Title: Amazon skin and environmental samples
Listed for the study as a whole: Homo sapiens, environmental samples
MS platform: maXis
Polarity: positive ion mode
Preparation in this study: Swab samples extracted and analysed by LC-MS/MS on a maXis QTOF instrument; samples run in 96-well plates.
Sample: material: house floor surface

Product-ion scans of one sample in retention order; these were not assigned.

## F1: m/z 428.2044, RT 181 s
|| Ion m/z || Intensity ||
|| 184.075 || 1000 ||
|| 428.202 || 489 ||
|| 265.142 || 260 ||
|| 185.077 || 135 ||
|| 193.083 || 96 ||
|| 104.109 || 92 ||
|| 251.127 || 78 ||
|| 266.151 || 78 ||
|| 161.130 || 68 ||
|| 179.067 || 67 ||
|| 183.102 || 66 ||
|| 267.154 || 63 ||
|| 269.181 || 60 ||
|| 147.082 || 58 ||

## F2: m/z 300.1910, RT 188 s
|| Ion m/z || Intensity ||
|| 300.192 || 1000 ||
|| 267.157 || 413 ||
|| 155.108 || 288 ||
|| 283.155 || 265 ||
|| 282.182 || 260 ||
|| 151.077 || 258 ||
|| 200.106 || 256 ||
|| 183.101 || 244 ||
|| 163.112 || 235 ||
|| 281.176 || 222 ||
|| 165.088 || 219 ||
|| 201.108 || 202 ||
|| 179.112 || 195 ||
|| 211.101 || 195 ||

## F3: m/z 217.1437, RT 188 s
|| Ion m/z || Intensity ||
|| 217.144 || 1000 ||
|| 189.095 || 336 ||
|| 173.084 || 273 ||
|| 125.097 || 259 ||
|| 201.113 || 233 ||
|| 200.128 || 167 ||
|| 174.067 || 164 ||
|| 137.098 || 162 ||
|| 99.083 || 141 ||
|| 155.066 || 141 ||
|| 87.046 || 137 ||
|| 95.084 || 130 ||
|| 86.097 || 129 ||
|| 183.095 || 125 ||

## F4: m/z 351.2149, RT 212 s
|| Ion m/z || Intensity ||
|| 351.214 || 1000 ||
|| 99.081 || 206 ||
|| 349.197 || 200 ||
|| 125.096 || 179 ||
|| 335.187 || 172 ||
|| 131.089 || 160 ||
|| 133.106 || 153 ||
|| 99.047 || 151 ||
|| 333.202 || 147 ||
|| 183.104 || 143 ||
|| 333.187 || 139 ||
|| 335.154 || 135 ||
|| 135.080 || 131 ||
|| 349.157 || 131 ||

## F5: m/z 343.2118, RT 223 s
|| Ion m/z || Intensity ||
|| 343.207 || 1000 ||
|| 307.194 || 428 ||
|| 325.203 || 400 ||
|| 99.042 || 327 ||
|| 153.092 || 310 ||
|| 163.111 || 295 ||
|| 123.081 || 260 ||
|| 181.049 || 252 ||
|| 95.050 || 251 ||
|| 309.206 || 240 ||
|| 289.180 || 239 ||
|| 323.202 || 217 ||
|| 137.059 || 215 ||
|| 305.175 || 205 ||

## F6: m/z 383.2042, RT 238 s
|| Ion m/z || Intensity ||
|| 383.206 || 1000 ||
|| 381.221 || 738 ||
|| 381.189 || 585 ||
|| 179.110 || 501 ||
|| 290.210 || 488 ||
|| 109.066 || 478 ||
|| 99.043 || 427 ||
|| 367.244 || 372 ||
|| 231.139 || 355 ||
|| 123.042 || 353 ||
|| 367.213 || 311 ||
|| 121.065 || 309 ||
|| 81.072 || 302 ||
|| 365.198 || 302 ||

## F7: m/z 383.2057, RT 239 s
|| Ion m/z || Intensity ||
|| 383.206 || 1000 ||
|| 381.222 || 587 ||
|| 381.186 || 453 ||
|| 363.217 || 385 ||
|| 99.044 || 335 ||
|| 183.101 || 318 ||
|| 127.111 || 293 ||
|| 123.043 || 284 ||
|| 155.107 || 282 ||
|| 101.059 || 273 ||
|| 211.131 || 267 ||
|| 365.232 || 267 ||
|| 295.150 || 252 ||
|| 177.090 || 250 ||

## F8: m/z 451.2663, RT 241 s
|| Ion m/z || Intensity ||
|| 451.264 || 1000 ||
|| 449.249 || 267 ||
|| 227.129 || 138 ||
|| 245.138 || 132 ||
|| 431.231 || 104 ||
|| 107.083 || 97 ||
|| 267.156 || 86 ||
|| 433.225 || 76 ||
|| 435.276 || 67 ||
|| 165.093 || 63 ||
|| 435.241 || 63 ||
|| 101.062 || 60 ||
|| 399.216 || 60 ||
|| 205.125 || 60 ||

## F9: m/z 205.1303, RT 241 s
|| Ion m/z || Intensity ||
|| 205.129 || 1000 ||
|| 149.096 || 651 ||
|| 127.018 || 388 ||
|| 178.121 || 378 ||
|| 113.094 || 368 ||
|| 130.083 || 260 ||
|| 193.012 || 237 ||
|| 201.105 || 214 ||
|| 175.038 || 211 ||
|| 145.104 || 207 ||
|| 189.964 || 207 ||
|| 143.105 || 201 ||
|| 169.125 || 201 ||
|| 161.985 || 197 ||

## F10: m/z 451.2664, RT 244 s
|| Ion m/z || Intensity ||
|| 451.267 || 1000 ||
|| 449.250 || 417 ||
|| 431.230 || 228 ||
|| 245.138 || 173 ||
|| 435.276 || 144 ||
|| 433.259 || 141 ||
|| 432.234 || 112 ||
|| 413.218 || 111 ||
|| 123.080 || 95 ||
|| 227.130 || 89 ||
|| 187.114 || 79 ||
|| 183.107 || 76 ||
|| 249.148 || 76 ||
|| 415.222 || 75 ||

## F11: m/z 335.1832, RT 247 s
|| Ion m/z || Intensity ||
|| 335.184 || 1000 ||
|| 317.186 || 61 ||
|| 333.165 || 58 ||
|| 317.210 || 49 ||
|| 248.172 || 48 ||
|| 139.081 || 48 ||
|| 125.098 || 45 ||
|| 135.077 || 44 ||
|| 89.060 || 40 ||
|| 169.085 || 40 ||
|| 125.060 || 38 ||
|| 319.226 || 37 ||
|| 273.184 || 37 ||
|| 110.072 || 36 ||

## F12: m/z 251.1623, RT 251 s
|| Ion m/z || Intensity ||
|| 251.162 || 1000 ||
|| 99.048 || 82 ||
|| 233.152 || 63 ||
|| 235.167 || 48 ||
|| 133.099 || 48 ||
|| 151.074 || 43 ||
|| 235.140 || 43 ||
|| 127.113 || 41 ||
|| 233.093 || 39 ||
|| 234.158 || 36 ||
|| 135.084 || 35 ||
|| 149.095 || 35 ||
|| 219.155 || 35 ||
|| 187.112 || 34 ||

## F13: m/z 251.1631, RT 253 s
|| Ion m/z || Intensity ||
|| 251.164 || 1000 ||
|| 221.122 || 75 ||
|| 233.157 || 75 ||
|| 174.092 || 64 ||
|| 91.054 || 62 ||
|| 169.121 || 61 ||
|| 155.109 || 56 ||
|| 149.097 || 54 ||
|| 151.115 || 51 ||
|| 163.114 || 46 ||
|| 233.116 || 43 ||
|| 170.120 || 38 ||
|| 139.074 || 37 ||
|| 137.032 || 36 ||

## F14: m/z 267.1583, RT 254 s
|| Ion m/z || Intensity ||
|| 267.157 || 1000 ||
|| 249.149 || 207 ||
|| 127.077 || 147 ||
|| 197.121 || 132 ||
|| 209.117 || 131 ||
|| 111.076 || 124 ||
|| 183.098 || 121 ||
|| 155.107 || 113 ||
|| 265.186 || 97 ||
|| 167.107 || 91 ||
|| 250.145 || 91 ||
|| 123.080 || 89 ||
|| 233.149 || 88 ||
|| 107.087 || 85 ||

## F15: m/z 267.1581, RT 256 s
|| Ion m/z || Intensity ||
|| 267.156 || 1000 ||
|| 251.205 || 223 ||
|| 249.148 || 192 ||
|| 121.102 || 148 ||
|| 111.082 || 131 ||
|| 95.050 || 127 ||
|| 250.146 || 119 ||
|| 99.046 || 115 ||
|| 257.120 || 113 ||
|| 247.167 || 111 ||
|| 123.079 || 97 ||
|| 213.127 || 96 ||
|| 191.110 || 95 ||
|| 155.106 || 94 ||

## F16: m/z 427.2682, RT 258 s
|| Ion m/z || Intensity ||
|| 143.108 || 1000 ||
|| 425.255 || 973 ||
|| 427.270 || 842 ||
|| 109.065 || 756 ||
|| 127.074 || 701 ||
|| 145.101 || 646 ||
|| 227.133 || 646 ||
|| 151.073 || 632 ||
|| 425.214 || 605 ||
|| 95.051 || 587 ||
|| 149.096 || 567 ||
|| 391.251 || 550 ||
|| 167.104 || 536 ||
|| 151.111 || 502 ||

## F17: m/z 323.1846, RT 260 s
|| Ion m/z || Intensity ||
|| 323.181 || 1000 ||
|| 305.174 || 580 ||
|| 153.091 || 535 ||
|| 207.138 || 535 ||
|| 149.093 || 476 ||
|| 169.091 || 476 ||
|| 277.179 || 456 ||
|| 305.207 || 406 ||
|| 289.178 || 389 ||
|| 189.130 || 327 ||
|| 304.228 || 307 ||
|| 165.128 || 296 ||
|| 195.098 || 293 ||
|| 123.085 || 290 ||

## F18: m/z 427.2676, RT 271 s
|| Ion m/z || Intensity ||
|| 425.214 || 1000 ||
|| 125.097 || 939 ||
|| 99.044 || 670 ||
|| 167.107 || 624 ||
|| 425.249 || 606 ||
|| 409.253 || 566 ||
|| 163.111 || 552 ||
|| 410.265 || 538 ||
|| 411.238 || 534 ||
|| 151.113 || 523 ||
|| 409.225 || 523 ||
|| 243.183 || 506 ||
|| 93.068 || 491 ||
|| 127.074 || 484 ||

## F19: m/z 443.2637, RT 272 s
|| Ion m/z || Intensity ||
|| 125.095 || 1000 ||
|| 183.138 || 955 ||
|| 443.260 || 860 ||
|| 143.107 || 781 ||
|| 99.047 || 755 ||
|| 149.096 || 690 ||
|| 169.087 || 687 ||
|| 213.115 || 664 ||
|| 409.229 || 657 ||
|| 409.259 || 630 ||
|| 253.143 || 555 ||
|| 251.162 || 532 ||
|| 209.125 || 524 ||
|| 161.098 || 509 ||

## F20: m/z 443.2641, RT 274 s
|| Ion m/z || Intensity ||
|| 409.257 || 1000 ||
|| 165.095 || 799 ||
|| 443.262 || 760 ||
|| 123.082 || 654 ||
|| 241.112 || 639 ||
|| 425.219 || 578 ||
|| 143.110 || 563 ||
|| 86.097 || 559 ||
|| 427.249 || 548 ||
|| 405.265 || 544 ||
|| 177.127 || 532 ||
|| 441.243 || 513 ||
|| 273.182 || 506 ||
|| 149.097 || 491 ||

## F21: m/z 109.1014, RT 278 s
|| Ion m/z || Intensity ||
|| 109.101 || 1000 ||
|| 108.054 || 126 ||
|| 109.029 || 100 ||
|| 108.089 || 91 ||
|| 109.066 || 77 ||

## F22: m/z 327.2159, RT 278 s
|| Ion m/z || Intensity ||
|| 327.214 || 1000 ||
|| 309.205 || 690 ||
|| 291.199 || 580 ||
|| 125.096 || 543 ||
|| 93.072 || 537 ||
|| 153.093 || 466 ||
|| 293.210 || 436 ||
|| 169.087 || 429 ||
|| 109.068 || 411 ||
|| 99.080 || 384 ||
|| 235.134 || 377 ||
|| 159.122 || 374 ||
|| 107.086 || 365 ||
|| 91.053 || 362 ||

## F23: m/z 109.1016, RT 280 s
|| Ion m/z || Intensity ||
|| 109.101 || 1000 ||
|| 99.010 || 121 ||
|| 99.024 || 38 ||

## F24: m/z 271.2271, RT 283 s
|| Ion m/z || Intensity ||
|| 235.206 || 1000 ||
|| 217.194 || 981 ||
|| 99.082 || 931 ||
|| 151.112 || 811 ||
|| 253.147 || 767 ||
|| 97.103 || 729 ||
|| 211.170 || 729 ||
|| 141.090 || 629 ||
|| 195.136 || 597 ||
|| 253.219 || 591 ||
|| 255.156 || 566 ||
|| 81.072 || 515 ||
|| 111.077 || 515 ||
|| 135.113 || 503 ||

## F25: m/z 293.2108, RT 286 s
|| Ion m/z || Intensity ||
|| 293.214 || 1000 ||
|| 95.086 || 450 ||
|| 155.110 || 333 ||
|| 153.092 || 330 ||
|| 223.137 || 311 ||
|| 99.078 || 270 ||
|| 277.177 || 263 ||
|| 259.167 || 248 ||
|| 149.129 || 244 ||
|| 277.146 || 244 ||
|| 183.101 || 237 ||
|| 177.087 || 228 ||
|| 123.081 || 224 ||
|| 147.113 || 224 ||

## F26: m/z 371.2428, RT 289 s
|| Ion m/z || Intensity ||
|| 229.143 || 1000 ||
|| 369.226 || 772 ||
|| 211.137 || 579 ||
|| 353.229 || 579 ||
|| 355.250 || 560 ||
|| 197.077 || 452 ||
|| 109.102 || 444 ||
|| 209.116 || 444 ||
|| 207.097 || 405 ||
|| 199.132 || 401 ||
|| 369.185 || 394 ||
|| 159.102 || 390 ||
|| 181.121 || 386 ||
|| 369.301 || 378 ||

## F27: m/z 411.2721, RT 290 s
|| Ion m/z || Intensity ||
|| 393.224 || 1000 ||
|| 393.263 || 824 ||
|| 127.076 || 716 ||
|| 155.106 || 654 ||
|| 209.157 || 595 ||
|| 409.253 || 569 ||
|| 207.141 || 556 ||
|| 392.251 || 480 ||
|| 165.087 || 464 ||
|| 357.239 || 444 ||
|| 196.137 || 428 ||
|| 411.269 || 428 ||
|| 107.085 || 425 ||
|| 394.257 || 425 ||

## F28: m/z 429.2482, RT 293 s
|| Ion m/z || Intensity ||
|| 429.245 || 1000 ||
|| 411.232 || 633 ||
|| 241.144 || 542 ||
|| 427.228 || 529 ||
|| 109.065 || 505 ||
|| 413.251 || 500 ||
|| 377.268 || 492 ||
|| 123.083 || 440 ||
|| 395.241 || 429 ||
|| 393.268 || 421 ||
|| 395.277 || 411 ||
|| 409.256 || 364 ||
|| 133.101 || 351 ||
|| 163.112 || 348 ||

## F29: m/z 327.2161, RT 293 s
|| Ion m/z || Intensity ||
|| 327.213 || 1000 ||
|| 291.194 || 950 ||
|| 121.101 || 710 ||
|| 309.207 || 683 ||
|| 293.213 || 679 ||
|| 111.081 || 611 ||
|| 167.107 || 584 ||
|| 325.198 || 508 ||
|| 141.092 || 500 ||
|| 309.244 || 477 ||
|| 191.141 || 469 ||
|| 307.188 || 443 ||
|| 147.113 || 431 ||
|| 166.097 || 420 ||

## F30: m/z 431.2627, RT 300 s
|| Ion m/z || Intensity ||
|| 227.130 || 1000 ||
|| 413.255 || 858 ||
|| 243.162 || 604 ||
|| 395.281 || 543 ||
|| 125.097 || 474 ||
|| 245.140 || 463 ||
|| 189.112 || 446 ||
|| 415.270 || 400 ||
|| 415.238 || 388 ||
|| 377.270 || 343 ||
|| 171.102 || 288 ||
|| 429.233 || 279 ||
|| 97.104 || 251 ||
|| 414.259 || 225 ||

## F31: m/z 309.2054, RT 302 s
|| Ion m/z || Intensity ||
|| 309.204 || 1000 ||
|| 291.193 || 488 ||
|| 289.178 || 481 ||
|| 99.045 || 462 ||
|| 275.202 || 401 ||
|| 293.209 || 361 ||
|| 175.117 || 325 ||
|| 193.122 || 325 ||
|| 155.108 || 304 ||
|| 211.161 || 288 ||
|| 223.138 || 288 ||
|| 111.079 || 285 ||
|| 292.195 || 276 ||
|| 133.105 || 269 ||

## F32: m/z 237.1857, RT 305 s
|| Ion m/z || Intensity ||
|| 237.187 || 1000 ||
|| 151.113 || 486 ||
|| 178.122 || 408 ||
|| 127.112 || 383 ||
|| 219.174 || 327 ||
|| 149.136 || 287 ||
|| 155.106 || 280 ||
|| 107.085 || 274 ||
|| 148.125 || 271 ||
|| 221.158 || 268 ||
|| 195.100 || 252 ||
|| 195.177 || 240 ||
|| 155.022 || 237 ||
|| 219.135 || 230 ||

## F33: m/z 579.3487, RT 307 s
|| Ion m/z || Intensity ||
|| 579.351 || 1000 ||
|| 577.333 || 644 ||
|| 463.267 || 210 ||
|| 375.212 || 100 ||
|| 363.216 || 94 ||
|| 231.135 || 91 ||
|| 563.358 || 89 ||
|| 419.238 || 88 ||
|| 521.321 || 75 ||
|| 265.139 || 75 ||
|| 335.190 || 74 ||
|| 95.083 || 74 ||
|| 576.361 || 74 ||
|| 267.157 || 73 ||

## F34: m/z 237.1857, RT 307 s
|| Ion m/z || Intensity ||
|| 127.112 || 1000 ||
|| 237.187 || 883 ||
|| 163.074 || 876 ||
|| 179.143 || 834 ||
|| 177.092 || 710 ||
|| 201.164 || 627 ||
|| 95.088 || 593 ||
|| 202.177 || 586 ||
|| 219.182 || 517 ||
|| 178.120 || 510 ||
|| 205.082 || 497 ||
|| 133.103 || 483 ||
|| 143.083 || 462 ||
|| 155.106 || 435 ||

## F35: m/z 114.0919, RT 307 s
|| Ion m/z || Intensity ||
|| 114.092 || 1000 ||
|| 97.061 || 49 ||

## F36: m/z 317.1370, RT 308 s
|| Ion m/z || Intensity ||
|| 317.138 || 1000 ||
|| 263.234 || 87 ||
|| 279.232 || 83 ||
|| 123.117 || 81 ||
|| 143.105 || 81 ||
|| 107.085 || 79 ||
|| 137.132 || 79 ||
|| 299.223 || 70 ||
|| 155.069 || 69 ||
|| 283.225 || 66 ||
|| 308.663 || 66 ||
|| 150.067 || 60 ||
|| 275.173 || 60 ||
|| 261.113 || 58 ||

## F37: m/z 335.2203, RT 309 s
|| Ion m/z || Intensity ||
|| 335.220 || 1000 ||
|| 333.168 || 95 ||
|| 149.101 || 93 ||
|| 289.217 || 85 ||
|| 279.229 || 83 ||
|| 221.125 || 77 ||
|| 195.121 || 75 ||
|| 97.102 || 74 ||
|| 301.218 || 73 ||
|| 151.097 || 71 ||
|| 297.235 || 71 ||
|| 121.100 || 70 ||
|| 319.225 || 62 ||
|| 187.100 || 59 ||

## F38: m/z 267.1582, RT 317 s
|| Ion m/z || Intensity ||
|| 267.157 || 1000 ||
|| 251.200 || 199 ||
|| 249.191 || 198 ||
|| 249.150 || 180 ||
|| 137.098 || 153 ||
|| 167.104 || 145 ||
|| 121.100 || 133 ||
|| 205.201 || 128 ||
|| 152.078 || 112 ||
|| 177.124 || 105 ||
|| 223.174 || 102 ||
|| 210.150 || 97 ||
|| 147.114 || 96 ||
|| 251.164 || 93 ||

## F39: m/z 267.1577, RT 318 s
|| Ion m/z || Intensity ||
|| 267.156 || 1000 ||
|| 81.068 || 130 ||
|| 153.089 || 130 ||
|| 121.102 || 127 ||
|| 137.098 || 118 ||
|| 175.114 || 115 ||
|| 107.087 || 112 ||
|| 163.082 || 103 ||
|| 249.187 || 102 ||
|| 148.128 || 98 ||
|| 251.170 || 98 ||
|| 95.084 || 86 ||
|| 249.148 || 83 ||
|| 257.131 || 77 ||

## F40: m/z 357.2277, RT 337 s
|| Ion m/z || Intensity ||
|| 357.226 || 1000 ||
|| 355.243 || 266 ||
|| 355.284 || 260 ||
|| 111.117 || 210 ||
|| 213.113 || 189 ||
|| 111.080 || 161 ||
|| 119.083 || 141 ||
|| 153.125 || 139 ||
|| 123.079 || 138 ||
|| 340.276 || 138 ||
|| 319.228 || 134 ||
|| 157.087 || 123 ||
|| 183.111 || 113 ||
|| 341.231 || 111 ||

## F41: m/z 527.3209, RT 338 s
|| Ion m/z || Intensity ||
|| 527.322 || 1000 ||
|| 491.366 || 824 ||
|| 490.360 || 763 ||
|| 525.312 || 698 ||
|| 201.164 || 687 ||
|| 471.347 || 676 ||
|| 509.312 || 668 ||
|| 193.165 || 660 ||
|| 97.100 || 626 ||
|| 141.091 || 615 ||
|| 221.151 || 592 ||
|| 510.315 || 584 ||
|| 507.358 || 573 ||
|| 275.198 || 569 ||

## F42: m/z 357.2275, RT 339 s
|| Ion m/z || Intensity ||
|| 357.232 || 1000 ||
|| 355.277 || 607 ||
|| 279.229 || 459 ||
|| 111.077 || 361 ||
|| 139.112 || 354 ||
|| 315.190 || 338 ||
|| 125.100 || 332 ||
|| 189.120 || 332 ||
|| 221.156 || 307 ||
|| 169.121 || 294 ||
|| 305.247 || 294 ||
|| 171.104 || 288 ||
|| 355.214 || 282 ||
|| 319.235 || 275 ||

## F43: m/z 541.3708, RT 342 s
|| Ion m/z || Intensity ||
|| 505.350 || 1000 ||
|| 143.107 || 834 ||
|| 209.152 || 714 ||
|| 99.080 || 610 ||
|| 125.096 || 607 ||
|| 521.344 || 597 ||
|| 539.360 || 542 ||
|| 163.114 || 531 ||
|| 504.348 || 503 ||
|| 121.101 || 490 ||
|| 503.342 || 490 ||
|| 127.112 || 483 ||
|| 165.129 || 472 ||
|| 161.099 || 469 ||

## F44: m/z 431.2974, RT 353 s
|| Ion m/z || Intensity ||
|| 431.297 || 1000 ||
|| 227.182 || 117 ||
|| 89.062 || 95 ||
|| 107.085 || 88 ||
|| 396.289 || 78 ||
|| 163.117 || 66 ||
|| 150.101 || 60 ||
|| 228.139 || 60 ||
|| 397.315 || 58 ||
|| 133.086 || 57 ||
|| 161.136 || 57 ||
|| 205.192 || 57 ||
|| 128.118 || 55 ||
|| 353.218 || 55 ||

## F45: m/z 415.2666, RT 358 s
|| Ion m/z || Intensity ||
|| 415.265 || 1000 ||
|| 413.268 || 125 ||
|| 319.286 || 113 ||
|| 259.196 || 112 ||
|| 221.151 || 104 ||
|| 185.076 || 98 ||
|| 269.180 || 98 ||
|| 395.251 || 96 ||
|| 111.076 || 95 ||
|| 279.228 || 90 ||
|| 263.121 || 86 ||
|| 109.100 || 84 ||
|| 397.303 || 82 ||
|| 95.088 || 78 ||

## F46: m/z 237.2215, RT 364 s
|| Ion m/z || Intensity ||
|| 237.219 || 1000 ||
|| 192.176 || 334 ||
|| 93.069 || 309 ||
|| 219.212 || 288 ||
|| 109.100 || 278 ||
|| 121.923 || 253 ||
|| 107.085 || 238 ||
|| 111.046 || 222 ||
|| 201.161 || 213 ||
|| 221.119 || 213 ||
|| 213.120 || 206 ||
|| 97.063 || 200 ||
|| 122.099 || 200 ||
|| 123.119 || 200 ||

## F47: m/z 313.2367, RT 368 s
|| Ion m/z || Intensity ||
|| 277.216 || 1000 ||
|| 279.227 || 726 ||
|| 293.208 || 633 ||
|| 237.222 || 570 ||
|| 95.086 || 548 ||
|| 181.122 || 527 ||
|| 295.224 || 511 ||
|| 99.082 || 481 ||
|| 135.080 || 430 ||
|| 167.105 || 418 ||
|| 109.101 || 414 ||
|| 133.101 || 380 ||
|| 267.233 || 375 ||
|| 249.223 || 367 ||

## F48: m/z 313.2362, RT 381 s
|| Ion m/z || Intensity ||
|| 313.234 || 1000 ||
|| 295.229 || 250 ||
|| 297.236 || 206 ||
|| 271.224 || 157 ||
|| 197.152 || 142 ||
|| 151.111 || 128 ||
|| 277.217 || 126 ||
|| 133.100 || 122 ||
|| 209.153 || 116 ||
|| 97.104 || 113 ||
|| 148.111 || 110 ||
|| 147.077 || 108 ||
|| 121.104 || 105 ||
|| 249.220 || 99 ||

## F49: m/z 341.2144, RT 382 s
|| Ion m/z || Intensity ||
|| 341.215 || 1000 ||
|| 163.073 || 534 ||
|| 109.102 || 418 ||
|| 323.256 || 382 ||
|| 95.093 || 301 ||
|| 298.273 || 289 ||
|| 339.173 || 281 ||
|| 105.035 || 261 ||
|| 171.007 || 258 ||
|| 105.070 || 256 ||
|| 125.096 || 253 ||
|| 91.052 || 246 ||
|| 113.098 || 246 ||
|| 277.220 || 235 ||

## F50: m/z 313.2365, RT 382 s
|| Ion m/z || Intensity ||
|| 313.234 || 1000 ||
|| 237.223 || 371 ||
|| 109.099 || 332 ||
|| 277.217 || 328 ||
|| 295.226 || 299 ||
|| 123.118 || 265 ||
|| 121.101 || 223 ||
|| 171.106 || 221 ||
|| 293.210 || 219 ||
|| 191.177 || 204 ||
|| 175.149 || 195 ||
|| 311.256 || 193 ||
|| 83.089 || 189 ||
|| 149.130 || 187 ||

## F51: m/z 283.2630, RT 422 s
|| Ion m/z || Intensity ||
|| 242.252 || 1000 ||
|| 247.245 || 911 ||
|| 111.114 || 900 ||
|| 265.252 || 847 ||
|| 97.102 || 816 ||
|| 283.261 || 610 ||
|| 121.101 || 579 ||
|| 191.180 || 568 ||
|| 96.087 || 558 ||
|| 97.063 || 537 ||
|| 157.122 || 511 ||
|| 113.098 || 505 ||
|| 136.120 || 447 ||
|| 139.113 || 416 ||

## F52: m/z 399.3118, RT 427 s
|| Ion m/z || Intensity ||
|| 399.308 || 1000 ||
|| 207.142 || 59 ||
|| 199.068 || 55 ||
|| 97.099 || 52 ||
|| 397.236 || 48 ||
|| 139.148 || 48 ||
|| 135.112 || 47 ||
|| 99.046 || 44 ||
|| 262.187 || 42 ||
|| 300.173 || 42 ||
|| 355.287 || 41 ||
|| 381.328 || 40 ||
|| 123.117 || 40 ||
|| 177.131 || 38 ||

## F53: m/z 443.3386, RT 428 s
|| Ion m/z || Intensity ||
|| 443.336 || 1000 ||
|| 427.355 || 176 ||
|| 95.084 || 166 ||
|| 441.341 || 163 ||
|| 109.101 || 136 ||
|| 425.335 || 117 ||
|| 135.116 || 113 ||
|| 426.339 || 109 ||
|| 191.178 || 100 ||
|| 423.321 || 100 ||
|| 223.164 || 95 ||
|| 189.110 || 91 ||
|| 123.115 || 82 ||
|| 441.328 || 82 ||

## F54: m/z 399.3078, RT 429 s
|| Ion m/z || Intensity ||
|| 399.308 || 1000 ||
|| 95.087 || 74 ||
|| 109.101 || 71 ||
|| 379.314 || 70 ||
|| 355.285 || 68 ||
|| 173.139 || 61 ||
|| 199.077 || 61 ||
|| 253.217 || 60 ||
|| 397.275 || 58 ||
|| 299.160 || 55 ||
|| 98.984 || 55 ||
|| 380.220 || 54 ||
|| 121.103 || 53 ||
|| 201.102 || 53 ||

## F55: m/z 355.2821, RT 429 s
|| Ion m/z || Intensity ||
|| 355.280 || 1000 ||
|| 337.273 || 110 ||
|| 331.301 || 89 ||
|| 263.236 || 81 ||
|| 339.261 || 69 ||
|| 95.087 || 68 ||
|| 245.224 || 67 ||
|| 353.313 || 61 ||
|| 121.099 || 57 ||
|| 240.191 || 55 ||
|| 336.293 || 55 ||
|| 123.125 || 53 ||
|| 263.273 || 53 ||
|| 207.170 || 51 ||

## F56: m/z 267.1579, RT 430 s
|| Ion m/z || Intensity ||
|| 267.156 || 1000 ||
|| 116.996 || 129 ||
|| 191.141 || 114 ||
|| 98.984 || 105 ||
|| 250.148 || 98 ||
|| 167.110 || 94 ||
|| 189.091 || 94 ||
|| 186.116 || 93 ||
|| 81.072 || 92 ||
|| 95.085 || 88 ||
|| 231.212 || 86 ||
|| 233.160 || 85 ||
|| 195.103 || 80 ||
|| 145.102 || 77 ||

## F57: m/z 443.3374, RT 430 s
|| Ion m/z || Intensity ||
|| 443.335 || 1000 ||
|| 441.331 || 190 ||
|| 427.357 || 112 ||
|| 191.180 || 109 ||
|| 425.339 || 87 ||
|| 97.101 || 73 ||
|| 299.260 || 73 ||
|| 397.312 || 72 ||
|| 109.063 || 69 ||
|| 119.089 || 69 ||
|| 282.284 || 69 ||
|| 205.158 || 67 ||
|| 233.187 || 66 ||
|| 177.161 || 64 ||

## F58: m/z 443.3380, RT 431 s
|| Ion m/z || Intensity ||
|| 443.336 || 1000 ||
|| 441.338 || 99 ||
|| 205.157 || 83 ||
|| 427.355 || 79 ||
|| 425.345 || 74 ||
|| 425.380 || 64 ||
|| 190.122 || 63 ||
|| 109.104 || 54 ||
|| 95.085 || 50 ||
|| 426.365 || 49 ||
|| 201.161 || 48 ||
|| 143.086 || 46 ||
|| 253.255 || 46 ||
|| 424.319 || 43 ||

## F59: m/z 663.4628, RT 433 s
|| Ion m/z || Intensity ||
|| 663.466 || 1000 ||
|| 473.360 || 164 ||
|| 167.108 || 107 ||
|| 661.399 || 107 ||
|| 661.464 || 95 ||
|| 661.405 || 79 ||
|| 227.126 || 62 ||
|| 642.471 || 61 ||
|| 660.430 || 60 ||
|| 235.168 || 53 ||
|| 388.233 || 53 ||
|| 191.112 || 49 ||
|| 193.124 || 49 ||
|| 184.073 || 47 ||

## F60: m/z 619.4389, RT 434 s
|| Ion m/z || Intensity ||
|| 619.439 || 1000 ||
|| 617.452 || 57 ||
|| 617.439 || 50 ||
|| 617.383 || 42 ||
|| 267.157 || 40 ||
|| 599.459 || 35 ||
|| 603.422 || 35 ||
|| 459.310 || 34 ||
|| 177.129 || 33 ||
|| 391.299 || 30 ||
|| 277.194 || 30 ||
|| 137.137 || 28 ||
|| 605.429 || 27 ||
|| 433.375 || 27 ||

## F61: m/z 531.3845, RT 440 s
|| Ion m/z || Intensity ||
|| 531.384 || 1000 ||
|| 529.348 || 133 ||
|| 125.098 || 95 ||
|| 433.150 || 94 ||
|| 261.151 || 80 ||
|| 515.385 || 78 ||
|| 528.333 || 77 ||
|| 117.090 || 75 ||
|| 514.358 || 73 ||
|| 107.085 || 71 ||
|| 528.402 || 69 ||
|| 383.312 || 62 ||
|| 451.318 || 62 ||
|| 495.396 || 62 ||

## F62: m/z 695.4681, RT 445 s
|| Ion m/z || Intensity ||
|| 693.453 || 1000 ||
|| 227.128 || 782 ||
|| 415.230 || 479 ||
|| 679.447 || 439 ||
|| 443.349 || 412 ||
|| 692.501 || 362 ||
|| 397.218 || 335 ||
|| 678.461 || 303 ||
|| 677.460 || 285 ||
|| 509.341 || 282 ||
|| 419.281 || 279 ||
|| 507.369 || 271 ||
|| 245.140 || 269 ||
|| 183.105 || 263 ||

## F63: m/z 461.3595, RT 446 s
|| Ion m/z || Intensity ||
|| 443.350 || 1000 ||
|| 423.322 || 763 ||
|| 461.355 || 565 ||
|| 459.344 || 556 ||
|| 199.146 || 539 ||
|| 111.082 || 500 ||
|| 301.223 || 500 ||
|| 417.341 || 474 ||
|| 441.360 || 431 ||
|| 413.331 || 427 ||
|| 429.337 || 427 ||
|| 95.084 || 418 ||
|| 441.321 || 414 ||
|| 444.361 || 405 ||

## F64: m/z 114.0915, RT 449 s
|| Ion m/z || Intensity ||
|| 114.091 || 1000 ||
|| 114.206 || 40 ||
|| 114.130 || 32 ||

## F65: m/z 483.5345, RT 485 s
|| Ion m/z || Intensity ||
|| 483.536 || 1000 ||
|| 125.139 || 166 ||
|| 227.207 || 118 ||
|| 481.519 || 107 ||
|| 171.161 || 91 ||
|| 97.135 || 83 ||
|| 189.179 || 80 ||
|| 133.130 || 79 ||
|| 89.090 || 71 ||
|| 153.142 || 57 ||
|| 177.173 || 52 ||
|| 109.138 || 48 ||
|| 123.162 || 43 ||
|| 228.214 || 42 ||

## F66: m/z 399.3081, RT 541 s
|| Ion m/z || Intensity ||
|| 399.310 || 1000 ||
|| 199.076 || 53 ||
|| 299.158 || 52 ||
|| 397.381 || 49 ||
|| 380.302 || 36 ||
|| 397.294 || 35 ||
|| 173.113 || 23 ||
|| 169.085 || 21 ||
|| 133.103 || 21 ||
|| 254.129 || 20 ||
|| 81.070 || 18 ||
|| 129.056 || 18 ||
|| 161.131 || 18 ||
|| 243.167 || 18 ||

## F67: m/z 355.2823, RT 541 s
|| Ion m/z || Intensity ||
|| 355.283 || 1000 ||
|| 353.266 || 49 ||
|| 191.059 || 31 ||
|| 339.155 || 26 ||
|| 353.219 || 25 ||
|| 353.360 || 24 ||
|| 109.100 || 23 ||
|| 331.286 || 23 ||
|| 339.364 || 22 ||
|| 336.282 || 22 ||
|| 256.078 || 21 ||
|| 337.291 || 21 ||
|| 277.138 || 19 ||
|| 134.086 || 19 ||

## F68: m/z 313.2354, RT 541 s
|| Ion m/z || Intensity ||
|| 313.234 || 1000 ||
|| 311.259 || 97 ||
|| 259.116 || 59 ||
|| 199.142 || 59 ||
|| 140.077 || 53 ||
|| 89.058 || 43 ||
|| 172.107 || 43 ||
|| 257.170 || 43 ||
|| 311.298 || 43 ||
|| 147.094 || 41 ||
|| 186.112 || 41 ||
|| 275.198 || 41 ||
|| 133.971 || 37 ||
|| 271.118 || 37 ||

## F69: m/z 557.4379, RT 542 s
|| Ion m/z || Intensity ||
|| 557.439 || 1000 ||
|| 555.422 || 292 ||
|| 554.880 || 178 ||
|| 554.373 || 133 ||
|| 554.433 || 84 ||
|| 538.479 || 77 ||
|| 239.268 || 66 ||
|| 281.150 || 61 ||
|| 263.219 || 58 ||
|| 153.090 || 57 ||
|| 202.118 || 57 ||
|| 387.116 || 57 ||
|| 280.204 || 55 ||
|| 211.177 || 55 ||

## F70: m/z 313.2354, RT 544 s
|| Ion m/z || Intensity ||
|| 313.236 || 1000 ||
|| 295.156 || 46 ||
|| 311.152 || 45 ||
|| 311.256 || 33 ||
|| 257.069 || 32 ||
|| 215.113 || 31 ||
|| 293.207 || 29 ||
|| 311.222 || 28 ||
|| 144.105 || 27 ||
|| 235.073 || 26 ||
|| 311.180 || 26 ||
|| 296.213 || 26 ||
|| 135.115 || 25 ||
|| 181.156 || 25 ||

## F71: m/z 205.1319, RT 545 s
|| Ion m/z || Intensity ||
|| 205.131 || 1000 ||
|| 178.121 || 169 ||
|| 130.084 || 158 ||
|| 144.100 || 142 ||
|| 148.084 || 140 ||
|| 176.086 || 131 ||
|| 187.068 || 131 ||
|| 102.064 || 129 ||
|| 110.078 || 126 ||
|| 189.124 || 120 ||
|| 88.048 || 113 ||
|| 189.086 || 104 ||
|| 118.978 || 97 ||
|| 133.100 || 95 ||

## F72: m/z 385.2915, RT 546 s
|| Ion m/z || Intensity ||
|| 385.293 || 1000 ||
|| 383.280 || 83 ||
|| 352.244 || 74 ||
|| 383.323 || 74 ||
|| 324.705 || 73 ||
|| 201.164 || 67 ||
|| 383.246 || 63 ||
|| 235.174 || 61 ||
|| 91.060 || 57 ||
|| 344.112 || 54 ||
|| 142.172 || 52 ||
|| 181.124 || 48 ||
|| 329.188 || 48 ||
|| 367.353 || 48 ||

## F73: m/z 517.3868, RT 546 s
|| Ion m/z || Intensity ||
|| 517.386 || 1000 ||
|| 233.114 || 393 ||
|| 515.413 || 112 ||
|| 515.369 || 105 ||
|| 235.133 || 103 ||
|| 234.118 || 101 ||
|| 261.146 || 101 ||
|| 514.411 || 77 ||
|| 195.138 || 62 ||
|| 251.121 || 54 ||
|| 125.083 || 44 ||
|| 298.246 || 44 ||
|| 500.350 || 44 ||
|| 265.271 || 41 ||

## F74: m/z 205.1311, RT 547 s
|| Ion m/z || Intensity ||
|| 205.132 || 1000 ||
|| 178.116 || 419 ||
|| 148.099 || 347 ||
|| 162.105 || 228 ||
|| 149.102 || 219 ||
|| 187.090 || 209 ||
|| 130.086 || 200 ||
|| 163.100 || 194 ||
|| 144.105 || 191 ||
|| 166.107 || 191 ||
|| 165.113 || 169 ||
|| 147.092 || 162 ||
|| 147.114 || 156 ||
|| 188.119 || 156 ||

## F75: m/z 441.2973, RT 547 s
|| Ion m/z || Intensity ||
|| 441.297 || 1000 ||
|| 439.373 || 461 ||
|| 423.338 || 142 ||
|| 123.120 || 140 ||
|| 109.027 || 117 ||
|| 109.110 || 104 ||
|| 344.264 || 102 ||
|| 240.071 || 97 ||
|| 401.393 || 97 ||
|| 422.368 || 94 ||
|| 401.330 || 93 ||
|| 207.172 || 91 ||
|| 217.115 || 88 ||
|| 282.138 || 88 ||

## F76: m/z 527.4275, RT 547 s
|| Ion m/z || Intensity ||
|| 527.426 || 1000 ||
|| 524.582 || 125 ||
|| 521.371 || 87 ||
|| 524.859 || 84 ||
|| 380.275 || 70 ||
|| 267.157 || 67 ||
|| 145.100 || 62 ||
|| 525.406 || 62 ||
|| 125.096 || 59 ||
|| 223.158 || 59 ||
|| 152.110 || 58 ||
|| 210.115 || 58 ||
|| 413.322 || 57 ||
|| 255.163 || 57 ||

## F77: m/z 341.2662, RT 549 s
|| Ion m/z || Intensity ||
|| 341.267 || 1000 ||
|| 339.336 || 144 ||
|| 186.156 || 124 ||
|| 206.143 || 108 ||
|| 188.021 || 103 ||
|| 207.060 || 103 ||
|| 157.101 || 100 ||
|| 312.211 || 100 ||
|| 301.148 || 97 ||
|| 183.214 || 92 ||
|| 263.235 || 81 ||
|| 325.164 || 76 ||
|| 307.187 || 74 ||
|| 297.183 || 73 ||

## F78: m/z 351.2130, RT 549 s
|| Ion m/z || Intensity ||
|| 351.214 || 1000 ||
|| 349.197 || 397 ||
|| 333.299 || 343 ||
|| 335.280 || 130 ||
|| 151.096 || 100 ||
|| 323.177 || 63 ||
|| 99.113 || 62 ||
|| 177.111 || 60 ||
|| 195.129 || 60 ||
|| 89.062 || 58 ||
|| 157.984 || 55 ||
|| 112.085 || 53 ||
|| 134.091 || 52 ||
|| 226.946 || 52 ||

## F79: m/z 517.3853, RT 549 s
|| Ion m/z || Intensity ||
|| 517.386 || 1000 ||
|| 233.114 || 364 ||
|| 235.129 || 100 ||
|| 234.118 || 55 ||
|| 515.432 || 49 ||
|| 195.136 || 48 ||
|| 514.418 || 48 ||
|| 515.387 || 41 ||
|| 101.067 || 32 ||
|| 151.099 || 29 ||
|| 349.703 || 28 ||
|| 97.104 || 27 ||
|| 457.324 || 27 ||
|| 161.100 || 26 ||

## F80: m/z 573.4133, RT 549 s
|| Ion m/z || Intensity ||
|| 317.173 || 1000 ||
|| 319.188 || 858 ||
|| 573.416 || 612 ||
|| 571.453 || 430 ||
|| 571.392 || 290 ||
|| 411.363 || 161 ||
|| 323.289 || 117 ||
|| 315.159 || 96 ||
|| 570.386 || 94 ||
|| 570.446 || 90 ||
|| 282.278 || 88 ||
|| 505.383 || 87 ||
|| 320.195 || 84 ||
|| 553.421 || 75 ||

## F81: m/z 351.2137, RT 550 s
|| Ion m/z || Intensity ||
|| 351.215 || 1000 ||
|| 349.198 || 291 ||
|| 333.302 || 221 ||
|| 151.099 || 113 ||
|| 127.141 || 85 ||
|| 195.092 || 68 ||
|| 133.083 || 66 ||
|| 335.279 || 66 ||
|| 336.281 || 64 ||
|| 334.300 || 62 ||
|| 251.121 || 60 ||
|| 349.354 || 59 ||
|| 177.109 || 56 ||
|| 347.302 || 56 ||

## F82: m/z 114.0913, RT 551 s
|| Ion m/z || Intensity ||
|| 114.093 || 1000 ||
|| 95.058 || 130 ||

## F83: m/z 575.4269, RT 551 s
|| Ion m/z || Intensity ||
|| 575.427 || 1000 ||
|| 319.187 || 559 ||
|| 573.414 || 213 ||
|| 318.178 || 133 ||
|| 89.058 || 125 ||
|| 317.171 || 113 ||
|| 320.192 || 87 ||
|| 261.184 || 76 ||
|| 186.131 || 72 ||
|| 572.460 || 69 ||
|| 338.219 || 66 ||
|| 573.522 || 66 ||
|| 272.698 || 63 ||
|| 359.203 || 63 ||

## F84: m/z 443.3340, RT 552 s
|| Ion m/z || Intensity ||
|| 443.334 || 1000 ||
|| 441.294 || 191 ||
|| 315.151 || 65 ||
|| 179.149 || 55 ||
|| 399.357 || 55 ||
|| 225.110 || 48 ||
|| 124.113 || 42 ||
|| 201.074 || 42 ||
|| 270.254 || 41 ||
|| 202.101 || 38 ||
|| 440.281 || 38 ||
|| 440.377 || 38 ||
|| 165.089 || 37 ||
|| 396.339 || 37 ||

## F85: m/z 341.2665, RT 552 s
|| Ion m/z || Intensity ||
|| 341.265 || 1000 ||
|| 301.141 || 136 ||
|| 299.163 || 90 ||
|| 202.104 || 83 ||
|| 339.350 || 78 ||
|| 181.099 || 77 ||
|| 339.203 || 77 ||
|| 273.164 || 70 ||
|| 163.141 || 69 ||
|| 227.057 || 69 ||
|| 172.167 || 66 ||
|| 339.271 || 66 ||
|| 302.137 || 65 ||
|| 221.155 || 63 ||

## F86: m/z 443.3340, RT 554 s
|| Ion m/z || Intensity ||
|| 443.333 || 1000 ||
|| 441.293 || 231 ||
|| 441.329 || 138 ||
|| 405.402 || 120 ||
|| 345.319 || 97 ||
|| 149.136 || 91 ||
|| 153.132 || 91 ||
|| 219.211 || 89 ||
|| 317.173 || 76 ||
|| 381.345 || 74 ||
|| 423.332 || 74 ||
|| 396.327 || 72 ||
|| 359.274 || 70 ||
|| 358.235 || 69 ||

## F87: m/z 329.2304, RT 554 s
|| Ion m/z || Intensity ||
|| 329.230 || 1000 ||
|| 327.378 || 108 ||
|| 209.004 || 102 ||
|| 163.087 || 100 ||
|| 211.174 || 99 ||
|| 90.889 || 94 ||
|| 307.176 || 93 ||
|| 310.233 || 90 ||
|| 261.102 || 82 ||
|| 327.256 || 82 ||
|| 109.067 || 81 ||
|| 133.103 || 78 ||
|| 187.112 || 78 ||
|| 209.116 || 78 ||

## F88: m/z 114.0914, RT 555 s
|| Ion m/z || Intensity ||
|| 114.092 || 1000 ||
|| 79.055 || 182 ||

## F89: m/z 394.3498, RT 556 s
|| Ion m/z || Intensity ||
|| 394.346 || 1000 ||
|| 147.120 || 291 ||
|| 195.123 || 274 ||
|| 377.325 || 230 ||
|| 378.329 || 198 ||
|| 229.200 || 174 ||
|| 213.168 || 160 ||
|| 131.085 || 153 ||
|| 127.087 || 150 ||
|| 189.168 || 143 ||
|| 392.211 || 140 ||
|| 122.095 || 138 ||
|| 297.167 || 138 ||
|| 373.209 || 138 ||

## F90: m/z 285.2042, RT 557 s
|| Ion m/z || Intensity ||
|| 285.203 || 1000 ||
|| 229.149 || 123 ||
|| 179.114 || 113 ||
|| 129.090 || 112 ||
|| 201.190 || 110 ||
|| 83.087 || 108 ||
|| 283.197 || 102 ||
|| 262.764 || 98 ||
|| 223.096 || 96 ||
|| 251.114 || 94 ||
|| 267.142 || 94 ||
|| 219.058 || 92 ||
|| 233.898 || 92 ||
|| 200.117 || 90 ||

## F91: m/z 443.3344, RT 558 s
|| Ion m/z || Intensity ||
|| 443.334 || 1000 ||
|| 441.257 || 99 ||
|| 400.263 || 71 ||
|| 268.121 || 69 ||
|| 262.110 || 60 ||
|| 402.852 || 58 ||
|| 441.229 || 58 ||
|| 331.185 || 57 ||
|| 173.058 || 55 ||
|| 122.103 || 54 ||
|| 401.027 || 54 ||
|| 93.069 || 52 ||
|| 265.141 || 52 ||
|| 305.311 || 51 ||
